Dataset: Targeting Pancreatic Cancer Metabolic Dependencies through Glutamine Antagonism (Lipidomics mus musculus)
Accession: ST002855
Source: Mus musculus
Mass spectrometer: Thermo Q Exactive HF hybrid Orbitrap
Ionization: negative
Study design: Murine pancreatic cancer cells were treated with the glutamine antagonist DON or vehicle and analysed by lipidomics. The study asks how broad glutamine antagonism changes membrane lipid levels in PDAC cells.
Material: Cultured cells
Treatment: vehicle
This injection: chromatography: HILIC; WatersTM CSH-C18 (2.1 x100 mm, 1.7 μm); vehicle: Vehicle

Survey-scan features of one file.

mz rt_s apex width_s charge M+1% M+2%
693.6774 1115 6.4e3 22 - - -
368.2477 1116 2.5e4 164 - - -
407.2838 1116 1.1e4 104 - - -
421.2036 1116 1.1e4 108 - - -
504.2174 1116 8.3e3 48 - - -
679.6620 1116 8.2e3 31 - - -
507.3720 1117 5.8e4 107 - - -
873.7060 1117 4.9e4 61 - - -
1003.8122 1117 3.3e4 71 - - -
453.3046 1117 1.8e4 116 - - -
488.3174 1117 6.7e3 28 - - -
393.2945 1119 4.5e4 35 - - -
391.1511 1119 1.7e4 48 - - -
1082.7570 1119 9.2e3 61 1 77 65
353.0031 1119 8.1e3 60 - - -
387.2941 1119 7.0e3 23 - - -
993.8722 1120 5.6e4 5 1 66 -
373.3145 1120 2.9e4 95 1 25 -
1133.9046 1120 1.4e4 62 - - -
1108.8267 1120 7.6e3 29 - - -
426.2009 1120 6.8e3 43 - - -
874.7085 1121 3.4e4 57 - - -
1118.8990 1121 1.6e4 62 - - -
937.7308 1121 1.2e4 54 - - -
484.2139 1121 7.0e3 20 - - -
1029.8393 1121 7.0e3 43 - - -
394.1483 1123 5.3e4 46 1 19 -
369.1270 1123 1.9e4 77 - - -
561.4871 1123 1.4e4 48 - - -
533.4556 1123 1.1e4 34 - - -
378.1537 1123 1.0e4 42 - - -
437.1907 1123 8.4e3 27 - - -
481.2098 1123 7.7e3 39 - - -
369.3011 1123 7.3e3 55 - - -
353.2319 1123 7.1e3 83 - - -
404.3106 1123 7.0e3 37 - - -
534.4095 1123 6.8e3 23 - - -
1075.8511 1124 3.0e4 64 1 46 -
367.1296 1124 2.5e4 77 - - -
435.3413 1124 1.9e4 82 - - -
451.2856 1124 1.4e4 46 - - -
1091.8542 1124 1.3e4 48 - - -
1134.9073 1124 1.2e4 47 - - -
353.3427 1124 1.0e4 83 - - -
1181.8685 1124 9.5e3 66 - - -
417.3046 1124 9.1e3 92 - - -
648.3720 1124 7.9e3 23 - - -
502.2460 1124 7.5e3 23 - - -
707.6937 1124 6.7e3 27 - - -
397.1081 1125 2.0e4 90 - - -
409.2915 1125 1.3e4 18 - - -
428.3383 1125 8.5e3 90 - - -
717.6781 1125 7.2e3 21 - - -
705.6776 1125 6.9e3 28 - - -
963.7201 1127 1.0e4 30 1 61 -
473.2105 1127 1.0e4 31 - - -
797.5942 1127 9.3e3 17 - - -
372.9722 1127 8.6e3 60 - - -
492.7945 1127 7.9e3 25 - - -
414.1475 1127 7.8e3 25 - - -
382.1309 1127 7.7e3 71 - - -
961.7589 1127 7.6e3 57 - - -
410.1621 1128 2.5e4 66 1 21 -
509.1471 1128 1.9e4 147 - - -
407.8167 1128 1.2e4 55 - - -
374.8799 1128 1.1e4 53 - - -
358.2868 1128 9.0e3 61 - - -
359.1551 1128 9.0e3 63 - - -
652.6091 1128 7.7e3 90 - - -
579.4120 1128 7.7e3 35 - - -
943.3764 1128 6.9e3 17 - - -
938.7042 1128 6.6e3 43 - - -
460.3307 1128 6.5e3 14 - - -
719.6935 1128 6.4e3 31 - - -
377.1583 1129 1.9e4 129 - - -
452.1074 1129 8.5e3 53 - - -
434.8356 1129 8.0e3 44 - - -
721.7093 1129 6.8e3 27 - - -
1013.8264 1130 1.3e4 34 - - -
609.4564 1130 1.1e4 84 - - -
1043.8553 1130 1.1e4 55 - - -
617.5463 1130 7.6e3 12 - - -
415.0925 1130 6.8e3 41 - - -
978.7664 1132 3.1e4 17 - - -
1004.7829 1132 2.3e4 17 - - -
465.3335 1132 1.7e4 101 - - -
1055.8733 1132 1.4e4 43 - - -
506.1481 1132 1.2e4 195 - - -
507.1467 1132 1.2e4 157 - - -
1092.8571 1132 1.2e4 46 - - -
1136.8795 1132 9.4e3 14 - - -
641.1842 1132 8.6e3 53 - - -
368.3616 1132 7.1e3 36 - - -
462.2323 1132 7.1e3 12 - - -
1077.8242 1132 6.4e3 12 - - -
357.2833 1133 3.5e4 88 - - -
503.1495 1133 1.2e4 62 - - -
1057.8762 1133 8.1e3 30 - - -
791.4082 1133 6.5e3 13 - - -
396.1462 1134 2.2e4 62 - - -
1004.8126 1134 1.2e4 66 - - -
554.1178 1134 1.0e4 46 - - -
789.4111 1134 8.3e3 36 - - -
492.1094 1136 5.7e4 40 1 21 89
977.7638 1136 4.3e4 17 - - -
435.3149 1136 2.0e4 137 - - -
496.1034 1136 1.8e4 37 - - -
424.1779 1136 1.6e4 65 - - -
469.3186 1136 1.0e4 18 - - -
425.1034 1136 9.2e3 61 - - -
489.3015 1136 8.0e3 104 - - -
1137.8822 1136 7.6e3 13 - - -
1206.9465 1136 7.5e3 32 - - -
491.2139 1136 6.7e3 44 - - -
505.1734 1136 6.6e3 54 - - -
623.5741 1137 3.4e4 94 - - -
695.3131 1137 2.2e4 88 - - -
593.1613 1137 1.9e4 107 1 60 -
1223.9150 1137 1.3e4 61 - - -
790.4054 1137 1.3e4 18 - - -
383.1432 1137 1.2e4 71 - - -
1076.8214 1137 9.8e3 10 - - -
487.2858 1137 8.4e3 44 - - -
1044.8582 1137 8.2e3 32 - - -
1371.1395 1137 7.3e3 24 - - -
641.4464 1138 5.7e4 22 - - -
362.1589 1138 4.0e4 82 1 21 -
979.7625 1138 2.6e4 16 - - -
389.2914 1138 1.8e4 88 - - -
788.4084 1138 1.8e4 19 - - -
552.1209 1138 1.7e4 18 - - -
381.1134 1138 1.4e4 97 - - -
1056.8758 1138 1.3e4 40 - - -
1014.8292 1138 1.2e4 16 1 44 -
1118.8668 1138 1.2e4 14 1 95 -
432.8385 1138 1.1e4 46 - - -
547.4226 1138 9.1e3 73 - - -
682.5122 1138 6.5e3 14 - - -
462.0293 1142 1.2e4 8 - - -
418.9745 1144 4.1e4 8 - - -
418.9382 1144 3.4e4 8 - - -
422.9690 1144 2.2e4 7 - - -
414.9801 1144 1.5e4 7 - - -
432.9541 1144 1.5e4 9 - - -
377.9353 1144 1.3e4 8 - - -
372.9329 1144 1.2e4 8 - - -
475.0012 1144 1.2e4 8 - - -
474.9649 1144 1.1e4 11 - - -
414.9437 1144 1.0e4 11 - - -
364.0738 1144 7.6e3 12 - - -
433.0269 1144 7.3e3 7 - - -
462.0657 1144 7.2e3 7 - - -
422.9326 1145 4.9e4 8 1 13 -
363.9192 1145 2.6e4 8 - - -
596.8946 1145 1.6e4 8 1 28 -
406.9376 1145 9.9e3 8 - - -
357.0888 1145 7.5e3 13 - - -
420.9369 1145 7.0e3 8 - - -
553.8760 1146 9.2e3 8 - - -
419.0109 1146 6.8e3 7 - - -
592.9001 1146 6.7e3 8 - - -
350.9701 1148 2.4e4 13 - - -
1180.8993 1148 2.0e4 13 1 30 -
964.9167 1148 8.0e3 12 - - -
798.9310 1148 8.0e3 12 - - -
632.9446 1148 7.4e3 12 - - -
1130.9020 1148 6.8e3 12 - - -
408.9168 1149 1.2e4 9 - - -
404.9226 1149 8.9e3 16 - - -
404.9588 1149 7.4e3 8 - - -
491.3602 1150 3.7e4 9 1 24 7
411.0630 1150 1.8e4 11 1 30 -
394.9010 1150 8.6e3 5 - - -
410.0790 1153 7.3e3 11 - - -
502.1054 1153 6.6e3 7 - - -
373.0837 1154 1.4e4 11 - - -
375.0629 1154 1.3e4 9 - - -
423.2512 1154 9.0e3 4 - - -
385.2351 1156 3.4e4 9 - - -
397.2351 1156 2.9e4 5 - - -
383.2194 1156 2.8e4 9 - - -
371.2194 1156 2.5e4 13 - - -
369.2037 1156 2.4e4 11 - - -
373.2349 1156 2.3e4 13 - - -
429.2613 1156 2.1e4 11 - - -
399.2507 1156 2.0e4 11 - - -
355.2245 1156 1.8e4 13 - - -
415.2459 1156 1.8e4 13 - - -
361.2350 1156 1.7e4 13 - - -
381.2040 1156 1.7e4 5 - - -
354.2041 1156 1.7e4 5 - - -
353.2090 1156 1.7e4 16 - - -
427.2458 1156 1.6e4 11 - - -
387.2508 1156 1.6e4 15 - - -
356.2199 1156 1.5e4 12 - - -
443.2771 1156 1.5e4 9 - - -
414.2254 1156 1.5e4 9 - - -
444.2614 1156 1.5e4 11 - - -
367.2244 1156 1.5e4 9 - - -
412.2461 1156 1.5e4 4 - - -
